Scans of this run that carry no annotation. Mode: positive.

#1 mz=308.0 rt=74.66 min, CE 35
<mass_to_charge>174.8 201.9 208.0 208.9 243.9 245.0 265.8 279.9 290.0 307.9</mass_to_charge>
<height>3 14 4 4 51 10 41 100 8 91</height>

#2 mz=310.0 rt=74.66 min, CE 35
<mass_to_charge>176.9 201.9 203.9 208.0 209.0 211.0 244.0 245.0 246.0 247.0 267.8 281.9 292.1 310.0</mass_to_charge>
<height>2 5 13 3 3 2 18 3 40 4 43 95 5 100</height>

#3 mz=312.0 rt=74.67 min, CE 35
<mass_to_charge>113.8 204.0 205.8 208.1 210.1 211.1 241.7 245.9 247.2 248.0 249.1 269.8 276.1 283.9 285.0 294.1 295.0 312.0</mass_to_charge>
<height>4 10 4 4 4 4 3 37 8 14 4 40 3 100 2 10 3 98</height>

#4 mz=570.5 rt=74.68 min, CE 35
<mass_to_charge>177.1 371.2 541.5 553.0</mass_to_charge>
<height>2 100 14 32</height>

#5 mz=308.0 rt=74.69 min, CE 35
<mass_to_charge>174.9 180.1 201.9 208.0 208.9 244.0 245.0 265.9 279.9 281.0 290.1 307.9</mass_to_charge>
<height>3 2 15 4 6 61 6 45 100 3 6 90</height>

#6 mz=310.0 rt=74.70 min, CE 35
<mass_to_charge>201.9 203.8 208.0 208.9 211.0 243.9 245.1 246.0 247.1 267.9 281.9 292.0 309.9</mass_to_charge>
<height>6 10 3 3 2 20 3 38 4 45 96 5 100</height>

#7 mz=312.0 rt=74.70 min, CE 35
<mass_to_charge>182.1 203.8 205.9 209.1 210.0 211.0 227.3 235.1 245.9 247.0 248.0 249.0 267.1 269.9 271.0 276.1 283.9 294.0 294.9 312.0</mass_to_charge>
<height>2 10 5 2 5 3 2 2 35 11 19 2 3 40 5 2 100 21 7 100</height>

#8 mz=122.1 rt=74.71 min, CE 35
<mass_to_charge>113.4 121.9</mass_to_charge>
<height>1 100</height>

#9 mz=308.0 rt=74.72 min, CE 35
<mass_to_charge>174.8 179.9 201.9 208.1 209.0 243.9 244.9 265.8 279.9 290.1 307.9</mass_to_charge>
<height>3 3 15 4 4 56 6 43 96 6 100</height>

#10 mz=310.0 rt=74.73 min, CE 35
<mass_to_charge>201.9 203.9 208.0 209.1 210.0 239.9 243.9 245.4 246.0 247.0 267.8 281.9 292.2 309.9</mass_to_charge>
<height>4 11 3 3 3 2 22 7 37 4 46 100 4 100</height>

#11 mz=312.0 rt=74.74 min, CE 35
<mass_to_charge>113.8 155.7 203.9 205.7 208.2 210.0 211.1 246.0 246.9 248.0 249.0 267.0 269.8 282.2 283.9 294.0 294.9 312.0</mass_to_charge>
<height>2 2 10 6 3 5 5 37 3 16 2 2 41 2 100 13 4 86</height>

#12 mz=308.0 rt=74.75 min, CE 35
<mass_to_charge>174.9 201.9 208.0 209.0 222.9 244.0 245.0 265.9 280.0 290.0 307.9</mass_to_charge>
<height>4 15 5 5 2 52 7 42 88 8 100</height>

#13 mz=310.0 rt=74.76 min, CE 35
<mass_to_charge>201.9 203.9 207.9 209.0 240.0 244.0 245.8 246.9 267.9 281.9 291.9 309.9</mass_to_charge>
<height>5 9 3 3 2 17 41 5 47 100 7 98</height>

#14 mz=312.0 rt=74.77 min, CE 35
<mass_to_charge>113.5 176.9 203.9 205.9 209.1 210.0 210.9 226.9 239.1 245.9 247.1 247.9 248.8 251.9 254.2 266.1 269.8 270.9 283.9 285.1 294.0 295.0 312.0</mass_to_charge>
<height>2 4 8 5 2 4 3 3 2 27 8 19 5 2 3 2 48 4 100 2 14 3 94</height>

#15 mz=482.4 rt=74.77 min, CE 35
<mass_to_charge>283.1 464.4 465.0</mass_to_charge>
<height>77 15 100</height>

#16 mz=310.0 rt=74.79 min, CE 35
<mass_to_charge>176.9 201.9 204.0 207.9 209.0 211.1 243.9 245.4 246.0 247.0 267.8 281.9 292.1 309.9</mass_to_charge>
<height>2 5 8 3 3 2 20 5 30 4 38 92 6 100</height>

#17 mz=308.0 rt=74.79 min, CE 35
<mass_to_charge>174.9 179.8 201.9 208.1 209.0 243.9 245.1 265.8 279.9 280.9 290.1 307.9</mass_to_charge>
<height>3 3 14 5 4 53 8 41 100 2 6 93</height>

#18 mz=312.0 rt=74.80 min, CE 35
<mass_to_charge>113.7 176.7 203.9 206.0 207.9 209.0 209.9 211.0 234.9 245.9 247.3 248.1 269.8 270.9 283.9 294.0 294.9 312.0</mass_to_charge>
<height>4 3 10 3 2 4 4 5 2 37 8 18 39 2 98 14 6 100</height>

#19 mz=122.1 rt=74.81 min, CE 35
<mass_to_charge>113.4 121.9</mass_to_charge>
<height>1 100</height>

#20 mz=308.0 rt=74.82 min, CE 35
<mass_to_charge>174.9 201.9 208.0 208.9 244.0 244.9 265.9 279.9 281.0 290.1 307.9</mass_to_charge>
<height>3 17 4 5 55 8 40 100 2 8 94</height>

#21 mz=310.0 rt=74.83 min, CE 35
<mass_to_charge>202.0 203.8 208.0 209.0 243.9 245.9 246.8 267.8 281.9 292.1 309.9</mass_to_charge>
<height>5 9 3 3 15 42 5 42 100 4 99</height>

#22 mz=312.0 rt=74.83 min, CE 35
<mass_to_charge>113.9 155.9 176.9 182.0 203.7 206.0 210.1 210.9 242.0 245.9 247.0 248.0 248.9 266.0 266.9 269.8 270.9 276.8 283.4 284.0 284.8 294.0 295.1 312.0</mass_to_charge>
<height>3 3 2 3 9 8 3 4 2 35 8 20 2 4 4 48 2 2 4 96 2 13 2 100</height>

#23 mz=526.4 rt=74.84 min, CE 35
<mass_to_charge>327.1 508.4 509.0</mass_to_charge>
<height>100 6 46</height>

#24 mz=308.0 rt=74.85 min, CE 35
<mass_to_charge>174.9 202.0 207.9 209.0 243.9 245.0 265.8 279.9 289.9 307.9</mass_to_charge>
<height>2 16 4 5 56 7 42 99 8 100</height>

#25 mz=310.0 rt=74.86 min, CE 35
<mass_to_charge>201.9 203.9 207.9 209.0 244.0 245.1 245.9 247.0 267.9 281.9 292.1 309.9</mass_to_charge>
<height>6 11 2 3 17 4 37 6 44 100 5 99</height>

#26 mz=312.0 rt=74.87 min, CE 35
<mass_to_charge>113.7 151.1 156.0 177.0 203.9 206.0 210.0 211.0 245.9 246.9 248.0 248.9 253.2 254.1 266.1 269.8 270.9 284.0 284.9 294.0 294.9 311.9</mass_to_charge>
<height>3 2 2 3 11 5 5 3 42 4 24 4 2 2 3 53 5 100 5 16 5 92</height>

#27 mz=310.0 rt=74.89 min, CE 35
<mass_to_charge>201.9 204.0 208.1 209.0 244.0 245.9 247.0 267.8 281.8 292.0 309.9</mass_to_charge>
<height>4 9 4 3 17 35 6 45 100 4 99</height>

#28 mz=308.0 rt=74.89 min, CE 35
<mass_to_charge>174.9 201.9 208.0 208.9 243.9 245.0 265.8 279.9 290.0 307.9</mass_to_charge>
<height>3 13 4 4 51 8 47 100 6 96</height>

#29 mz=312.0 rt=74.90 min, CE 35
<mass_to_charge>113.9 176.9 203.9 205.8 209.3 211.0 245.9 247.0 248.0 249.0 251.8 253.9 267.1 269.3 269.9 270.9 275.8 283.9 294.0 294.9 311.9</mass_to_charge>
<height>3 2 7 5 4 3 31 7 23 3 4 2 5 4 36 2 5 100 13 3 77</height>

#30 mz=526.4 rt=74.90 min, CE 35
<mass_to_charge>327.1 509.1</mass_to_charge>
<height>100 59</height>

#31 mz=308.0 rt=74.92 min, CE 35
<mass_to_charge>174.8 202.0 208.0 209.0 243.9 245.0 265.9 279.9 290.1 291.0 307.9</mass_to_charge>
<height>3 12 4 5 58 7 41 96 7 2 100</height>

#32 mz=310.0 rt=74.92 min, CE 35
<mass_to_charge>176.9 201.9 204.0 208.0 209.0 210.1 243.9 245.2 245.9 246.9 267.9 281.9 292.0 309.9</mass_to_charge>
<height>2 5 10 2 3 2 18 4 38 4 42 100 4 94</height>

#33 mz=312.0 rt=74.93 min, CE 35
<mass_to_charge>113.8 204.0 205.7 208.7 219.8 245.9 247.0 248.0 248.9 269.8 271.0 283.8 294.2 295.0 303.2 311.9</mass_to_charge>
<height>3 7 3 3 2 29 4 13 3 43 3 100 9 3 2 98</height>

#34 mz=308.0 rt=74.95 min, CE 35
<mass_to_charge>174.9 201.9 207.9 209.0 243.9 244.9 265.8 279.9 290.1 307.9</mass_to_charge>
<height>2 14 4 4 54 7 46 96 6 100</height>

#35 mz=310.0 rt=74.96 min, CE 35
<mass_to_charge>176.8 201.9 203.9 208.0 209.0 210.9 243.9 245.0 245.9 247.0 267.9 281.9 292.1 309.9</mass_to_charge>
<height>2 5 10 2 3 2 20 3 38 4 43 99 4 100</height>

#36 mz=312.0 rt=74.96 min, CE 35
<mass_to_charge>176.9 178.8 203.9 205.8 210.0 245.9 246.9 248.0 254.2 266.0 267.0 269.7 270.9 276.0 283.9 294.0 295.0 312.0</mass_to_charge>
<height>4 2 10 6 5 33 6 19 3 3 2 43 3 3 100 14 3 100</height>

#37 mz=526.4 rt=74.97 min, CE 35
<mass_to_charge>327.2 508.3 509.0</mass_to_charge>
<height>100 6 60</height>

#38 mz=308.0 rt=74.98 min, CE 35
<mass_to_charge>175.0 179.9 201.9 208.0 209.0 244.0 245.0 265.9 279.9 281.0 290.1 307.9</mass_to_charge>
<height>2 2 12 4 5 54 7 43 96 2 6 100</height>

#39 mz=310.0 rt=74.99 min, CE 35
<mass_to_charge>180.1 202.0 203.9 208.0 208.9 243.9 245.9 246.9 267.9 281.9 292.1 309.9</mass_to_charge>
<height>2 8 11 3 4 18 43 5 50 98 3 100</height>

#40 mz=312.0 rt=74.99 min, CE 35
<mass_to_charge>113.8 177.0 203.8 205.9 208.0 209.9 211.0 245.8 247.0 248.0 249.1 252.1 266.1 267.0 269.8 270.9 283.9 294.1 295.0 312.0</mass_to_charge>
<height>4 3 9 2 2 3 4 33 10 14 3 3 7 3 43 3 88 13 5 100</height>

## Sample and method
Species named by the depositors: Solanum lycopersicum
Acquired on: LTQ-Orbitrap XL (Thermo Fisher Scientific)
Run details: dev stage: stage 2 fruit; organism: Solanum lycopersicum; isolate: KTP001; tissue: fruit
Title: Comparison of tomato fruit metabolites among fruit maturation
